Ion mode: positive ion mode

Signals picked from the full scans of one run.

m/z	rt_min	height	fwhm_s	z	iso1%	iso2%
201.976	28.21	4.6e5	13	-	-	-
422.384	28.21	4.1e5	19	-	-	-
154.990	28.21	3.7e5	69	-	-	-
261.017	28.21	3.3e5	82	-	-	-
226.012	28.21	2.9e5	41	-	-	-
357.301	28.21	2.8e5	35	-	-	-
438.503	28.21	2.6e5	22	-	-	-
438.366	28.21	2.6e5	35	-	-	-
295.226	28.21	2.3e5	35	-	-	-
191.978	28.21	2.2e5	35	-	-	-
253.180	28.21	2.0e5	44	-	-	-
214.090	28.26	5.7e5	35	-	-	-
215.125	28.26	5.1e5	28	-	-	-
267.232	28.26	4.1e5	148	-	-	-
409.372	28.26	3.3e5	69	-	-	-
197.179	28.26	3.1e5	22	-	-	-
352.248	28.26	2.1e5	50	-	-	-
223.206	28.26	2.0e5	28	-	-	-
175.165	28.26	1.9e5	16	-	-	-
229.141	28.31	1.1e6	13	-	-	-
309.131	28.31	6.0e5	183	-	-	-
619.439	28.31	4.9e5	19	-	-	-
285.279	28.31	4.7e5	76	-	-	-
337.274	28.31	4.4e5	16	-	-	-
317.115	28.31	3.0e5	110	-	-	-
241.222	28.31	2.9e5	82	-	-	-
324.274	28.31	2.4e5	25	-	-	-
213.110	28.31	1.6e5	57	-	-	-
285.234	28.31	1.6e5	22	-	-	-
316.227	28.37	1.2e6	13	-	-	-
237.164	28.37	9.1e5	13	-	-	-
237.185	28.37	6.7e5	41	-	-	-
251.185	28.37	4.5e5	54	-	-	-
277.214	28.37	4.3e5	95	-	-	-
392.288	28.37	4.3e5	120	-	-	-
217.180	28.37	4.3e5	60	-	-	-
292.084	28.37	4.3e5	95	-	-	-
186.058	28.37	2.9e5	22	-	-	-
275.198	28.37	1.8e5	32	-	-	-
240.170	28.37	1.4e5	22	-	-	-
363.172	28.42	1.1e6	9	-	-	-
251.047	28.42	1.1e6	9	-	-	-
259.206	28.42	7.2e5	13	-	-	-
280.162	28.42	6.9e5	28	-	-	-
291.229	28.42	6.8e5	79	-	-	-
300.253	28.42	5.1e5	69	-	-	-
342.337	28.42	3.0e5	129	-	-	-
318.300	28.42	3.0e5	32	-	-	-
293.196	28.42	2.5e5	25	-	-	-
172.977	28.42	2.1e5	28	-	-	-
244.190	28.42	2.0e5	16	-	-	-
305.209	28.42	1.7e5	25	-	-	-
199.169	28.47	6.6e5	50	-	-	-
309.204	28.47	5.3e5	47	-	-	-
282.279	28.47	2.7e5	32	-	-	-
156.991	28.47	2.7e5	101	-	-	-
380.337	28.47	2.7e5	16	-	-	-
209.660	28.47	2.4e5	63	-	-	-
634.453	28.47	2.4e5	16	-	-	-
304.175	28.47	2.2e5	25	-	-	-
280.263	28.47	2.1e5	25	-	-	-
287.277	28.47	2.1e5	25	-	-	-
241.216	28.52	1.1e6	22	-	-	-
317.241	28.52	8.2e5	13	-	-	-
307.190	28.52	7.6e5	35	-	-	-
413.324	28.52	5.4e5	25	-	-	-
186.981	28.52	5.2e5	60	-	-	-
223.988	28.52	5.1e5	38	-	-	-
293.247	28.52	4.2e5	72	-	-	-
239.669	28.52	3.8e5	35	-	-	-
402.770	28.52	3.3e5	57	-	-	-
420.319	28.58	1.3e6	38	-	-	-
226.012	28.58	3.4e5	44	-	-	-
347.256	28.58	3.1e5	54	-	-	-
256.644	28.58	2.8e5	22	-	-	-
251.237	28.58	2.6e5	28	-	-	-
202.996	28.58	2.2e5	35	-	-	-
380.243	28.58	1.6e5	35	-	-	-
267.268	28.63	5.4e5	63	-	-	-
277.214	28.63	4.5e5	32	-	-	-
263.198	28.63	3.9e5	54	-	-	-
584.473	28.63	2.7e5	60	-	-	-
307.263	28.63	2.6e5	95	-	-	-
158.986	28.63	2.0e5	35	-	-	-
145.441	28.68	1.1e6	16	-	-	-
408.368	28.68	1.0e6	19	-	-	-
400.311	28.68	9.2e5	16	-	-	-
380.280	28.68	6.2e5	76	-	-	-
337.274	28.68	3.4e5	16	-	-	-
293.209	28.68	2.3e5	57	-	-	-
244.191	28.68	2.1e5	35	-	-	-
227.145	28.68	1.5e5	28	-	-	-
145.442	28.73	1.2e6	28	-	-	-
473.225	28.73	9.4e5	19	-	-	-
227.983	28.73	8.8e5	57	-	-	-
372.311	28.73	8.5e5	13	-	-	-
287.222	28.73	7.8e5	57	-	-	-
377.266	28.73	4.8e5	28	-	-	-
189.980	28.73	4.1e5	136	-	-	-
261.017	28.73	3.3e5	44	-	-	-
223.096	28.73	3.3e5	25	-	-	-
339.252	28.73	2.8e5	25	-	-	-
281.211	28.73	2.6e5	57	-	-	-
254.949	28.73	2.5e5	32	-	-	-
239.237	28.73	2.4e5	66	-	-	-
738.431	28.73	2.3e5	35	-	-	-
312.253	28.73	2.1e5	41	-	-	-
228.007	28.73	1.8e5	50	-	-	-
251.200	28.73	1.6e5	16	-	-	-
289.274	28.79	1.2e6	16	-	-	-
311.256	28.79	7.1e5	19	1	29	-
364.342	28.79	6.5e5	25	-	-	-
491.236	28.79	6.0e5	25	-	-	-
253.216	28.79	5.8e5	60	-	-	-
281.247	28.79	4.9e5	110	-	-	-
352.321	28.79	4.1e5	28	-	-	-
186.058	28.79	3.7e5	50	-	-	-
359.240	28.79	3.0e5	72	-	-	-
182.190	28.79	2.3e5	19	-	-	-
307.248	28.79	1.9e5	32	-	-	-
228.232	28.79	1.9e5	44	-	-	-
306.300	28.84	1.1e6	22	1	23	-
145.441	28.84	1.1e6	16	-	-	-
317.241	28.84	8.7e5	28	-	-	-
331.209	28.84	8.6e5	110	-	-	-
325.274	28.84	7.8e5	66	-	-	-
302.248	28.84	3.9e5	19	-	-	-
267.232	28.84	3.8e5	22	-	-	-
217.180	28.84	3.6e5	19	-	-	-
390.285	28.84	3.4e5	22	-	-	-
238.201	28.84	2.9e5	72	-	-	-
354.337	28.84	2.8e5	95	-	-	-
424.363	28.84	2.6e5	79	-	-	-
579.293	28.84	2.4e5	22	-	-	-
395.240	28.84	2.3e5	32	-	-	-
327.253	28.84	2.3e5	25	-	-	-
445.120	28.89	9.9e5	13	-	-	-
239.225	28.89	9.9e5	41	-	-	-
473.226	28.89	8.8e5	38	-	-	-
285.221	28.89	6.3e5	16	-	-	-
326.305	28.89	5.7e5	32	-	-	-
357.301	28.89	5.6e5	44	-	-	-
307.263	28.89	5.1e5	35	-	-	-
283.227	28.89	4.4e5	101	-	-	-
223.064	28.89	4.0e5	44	-	-	-
344.228	28.89	3.3e5	76	-	-	-
590.426	28.89	3.1e5	98	-	-	-
356.280	28.89	2.2e5	41	-	-	-
336.253	28.89	1.9e5	19	-	-	-
254.211	28.89	1.8e5	19	-	-	-
309.131	28.94	6.4e5	32	-	-	-
648.550	28.94	5.9e5	79	-	-	-
181.014	28.94	3.1e5	47	-	-	-
307.224	28.94	3.1e5	63	-	-	-
271.206	28.94	2.7e5	54	-	-	-
384.311	28.94	2.4e5	41	-	-	-
145.441	29.00	7.2e5	13	-	-	-
241.222	29.00	3.8e5	44	-	-	-
438.311	29.00	3.0e5	66	-	-	-
181.988	29.00	3.0e5	28	-	-	-
242.219	29.00	2.7e5	88	-	-	-
435.278	29.00	2.3e5	28	-	-	-
261.131	29.00	1.9e5	19	-	-	-
292.233	29.00	1.9e5	38	-	-	-
300.290	29.05	9.8e5	44	-	-	-
317.241	29.05	8.3e5	38	-	-	-
297.242	29.05	6.2e5	25	-	-	-
257.136	29.05	4.3e5	63	-	-	-
445.314	29.05	3.4e5	28	-	-	-
265.216	29.05	2.6e5	95	-	-	-
225.221	29.05	1.8e5	35	-	-	-
219.174	29.05	1.5e5	16	-	-	-
258.243	29.10	9.2e5	16	-	-	-
242.248	29.10	7.1e5	19	-	-	-
279.232	29.10	6.6e5	22	-	-	-
426.358	29.10	3.9e5	22	-	-	-
139.988	29.10	3.2e5	41	-	-	-
303.232	29.10	2.8e5	16	-	-	-
341.269	29.10	2.4e5	32	-	-	-
239.089	29.10	1.8e5	22	-	-	-
213.110	29.10	1.8e5	25	-	-	-
304.248	29.16	1.0e6	25	-	-	-
280.162	29.16	9.2e5	50	-	-	-
399.214	29.16	8.7e5	9	-	-	-
145.442	29.16	7.7e5	28	-	-	-
207.159	29.16	6.7e5	50	-	-	-
394.259	29.16	6.1e5	9	-	-	-
186.956	29.16	3.9e5	19	-	-	-
383.277	29.16	3.0e5	13	-	-	-
320.258	29.16	2.2e5	41	-	-	-
241.216	29.21	1.2e6	28	-	-	-
224.186	29.21	9.3e5	25	-	-	-
214.090	29.21	5.5e5	47	-	-	-
400.311	29.21	4.9e5	22	-	-	-
366.264	29.21	3.8e5	13	-	-	-
321.279	29.21	3.0e5	66	-	-	-
145.443	29.26	1.2e6	13	-	-	-
422.326	29.26	1.1e6	9	-	-	-
237.185	29.26	5.6e5	22	-	-	-
356.316	29.26	5.5e5	38	-	-	-
359.240	29.26	3.4e5	57	-	-	-
373.313	29.26	3.3e5	54	-	-	-
270.243	29.26	2.4e5	44	-	-	-
380.280	29.31	5.9e5	35	1	37	-
263.198	29.31	3.9e5	28	-	-	-
385.292	29.31	2.0e5	25	-	-	-
352.248	29.31	1.9e5	41	-	-	-
380.337	29.31	1.8e5	25	-	-	-
438.379	29.37	1.1e6	35	-	-	-
406.295	29.37	8.4e5	16	-	-	-
462.358	29.37	7.8e5	19	-	-	-
279.232	29.37	6.7e5	13	-	-	-
239.225	29.37	6.5e5	25	1	27	-
223.988	29.37	6.0e5	44	-	-	-
217.180	29.37	4.9e5	41	-	-	-
399.193	29.37	4.8e5	25	-	-	-
500.379	29.37	4.2e5	129	-	-	-
189.134	29.37	4.1e5	13	-	-	-
575.413	29.37	3.2e5	47	-	-	-
406.353	29.37	2.3e5	19	-	-	-
291.195	29.42	1.2e6	13	-	-	-
291.229	29.42	8.2e5	32	-	-	-
297.242	29.42	4.3e5	25	-	-	-
434.327	29.42	3.3e5	19	-	-	-
296.258	29.42	2.8e5	13	-	-	-
237.221	29.42	2.4e5	28	-	-	-
378.254	29.42	2.3e5	13	-	-	-
149.023	29.42	1.6e5	47	-	-	-
390.107	29.47	5.6e5	22	-	-	-
267.232	29.47	5.3e5	38	-	-	-
211.206	29.47	3.6e5	25	-	-	-
291.264	29.47	1.9e5	38	-	-	-
198.017	29.47	1.7e5	32	-	-	-
321.219	29.47	1.5e5	35	-	-	-
280.162	29.52	9.0e5	16	-	-	-
314.269	29.52	7.2e5	50	-	-	-
296.207	29.52	2.7e5	22	-	-	-
292.285	29.52	2.0e5	19	-	-	-
205.086	29.52	1.8e5	22	-	-	-
354.285	29.58	1.3e6	139	1	29	-
315.301	29.58	1.1e6	13	-	-	-
356.352	29.58	8.6e5	25	1	33	-
274.171	29.58	5.0e5	28	-	-	-
273.262	29.58	4.0e5	19	-	-	-
421.322	29.58	3.0e5	117	-	-	-
281.284	29.58	2.1e5	32	-	-	-
305.173	29.58	2.1e5	25	-	-	-
314.305	29.63	8.0e5	54	-	-	-
262.274	29.63	2.4e5	13	-	-	-
342.264	29.63	2.4e5	41	-	-	-
285.131	29.63	2.2e5	44	-	-	-
327.253	29.63	2.0e5	35	-	-	-
633.415	29.68	7.5e5	19	-	-	-
464.358	29.73	9.6e5	9	-	-	-
456.353	29.73	5.7e5	110	-	-	-
408.360	29.79	1.3e6	13	-	-	-
297.279	29.79	1.0e6	28	-	-	-
184.985	29.79	8.5e5	19	-	-	-
371.400	29.84	1.3e6	13	-	-	-
